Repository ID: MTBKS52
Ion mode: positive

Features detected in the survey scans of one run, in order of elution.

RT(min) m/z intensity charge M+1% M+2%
11.64 570.251 2.6e1 - - -
11.64 516.324 2.4e1 1 35 -
11.64 801.451 2.0e1 - - -
11.64 544.282 5.8e1 - - -
11.64 597.318 4.7e1 - - -
11.64 596.316 3.1e1 - - -
11.64 632.209 2.9e1 - - -
11.64 338.283 2.6e1 - - -
11.64 636.222 2.2e1 - - -
11.65 113.968 4.2e1 - - -
11.65 598.313 2.0e1 - - -
11.65 583.267 2.0e1 - - -
11.65 431.205 1.7e1 - - -
11.65 638.208 1.7e1 - - -
11.66 286.124 3.0e1 - - -
11.67 406.186 2.9e1 - - -
11.68 186.969 2.7e1 - - -
11.69 128.957 2.1e1 - - -
11.69 141.001 1.8e1 - - -
11.75 478.299 2.9e1 - - -
11.77 454.294 5.8e1 1 35 -
11.77 112.521 2.0e1 - - -
11.78 143.965 2.4e1 - - -
11.79 128.954 3.1e1 - - -
11.79 504.276 1.7e1 - - -
11.80 158.966 7.0e1 - - -
11.81 100.511 3.2e1 - - -
11.81 494.322 2.0e1 - - -
11.83 143.967 2.7e1 - - -
11.84 130.970 2.0e1 - - -
11.84 112.517 1.8e1 - - -
11.85 128.957 2.4e1 - - -
11.86 182.970 2.4e1 - - -
11.86 508.292 3.9e1 - - -
11.86 560.185 2.3e1 - - -
11.87 139.990 4.2e1 - - -
11.87 110.020 3.2e1 - - -
11.87 261.223 1.9e1 - - -
11.89 560.194 2.7e1 - - -
11.89 472.258 2.6e1 - - -
11.89 465.268 2.2e1 - - -
11.91 497.343 6.2e1 - - -
11.92 471.259 7.0e1 - - -
11.92 490.274 5.3e1 - - -
11.93 563.207 2.0e1 - - -
11.94 561.193 2.2e1 - - -
11.95 529.255 3.5e1 - - -
11.96 100.509 3.7e1 - - -
11.96 128.955 2.5e1 - - -
11.96 112.520 2.0e1 - - -
11.96 253.056 1.7e1 - - -
11.97 241.886 1.5e1 - - -
11.97 572.445 4.4e1 - - -
11.97 433.242 4.3e1 - - -
11.97 110.022 2.3e1 - - -
11.97 542.429 2.1e1 1 49 -
11.97 415.310 1.6e1 - - -
11.98 184.991 3.0e1 - - -
11.98 241.890 1.7e1 - - -
11.99 485.402 3.5e1 - - -
11.99 533.371 2.4e1 - - -
12.00 616.462 2.2e1 - - -
12.00 331.290 2.2e1 - - -
12.00 130.971 1.9e1 - - -
12.01 336.294 6.2e1 - - -
12.01 140.998 2.4e1 - - -
12.01 545.395 1.7e1 - - -
12.01 371.279 1.6e1 - - -
12.02 291.257 6.0e1 - - -
12.02 423.337 6.9e1 - - -
12.02 454.381 6.5e1 - - -
12.02 467.362 3.3e1 - - -
12.02 381.349 2.2e1 - - -
12.03 184.991 3.7e1 - - -
12.03 498.406 3.6e1 - - -
12.03 352.313 2.9e1 - - -
12.03 143.963 2.8e1 - - -
12.03 356.160 1.7e1 2 47 -
12.03 459.331 1.6e1 - - -
12.04 468.393 4.2e1 - - -
12.04 542.423 1.8e1 - - -
12.05 468.388 4.6e1 - - -
12.05 415.308 3.2e1 - - -
12.05 425.376 2.1e1 - - -
12.06 446.325 2.0e1 - - -
12.06 511.394 1.9e1 - - -
12.07 358.271 2.9e1 - - -
12.07 141.960 2.5e1 - - -
12.07 322.303 2.2e1 - - -
12.07 243.892 1.5e1 - - -
12.08 291.261 5.4e1 - - -
12.08 165.994 2.0e1 - - -
12.08 140.960 1.8e1 - - -
12.08 143.965 2.9e1 - - -
12.08 381.335 2.6e1 - - -
12.12 436.288 3.0e1 - - -
12.12 651.234 1.7e1 - - -
12.13 277.192 6.5e1 - - -
12.13 393.326 2.5e1 - - -
12.13 305.278 1.9e1 - - -
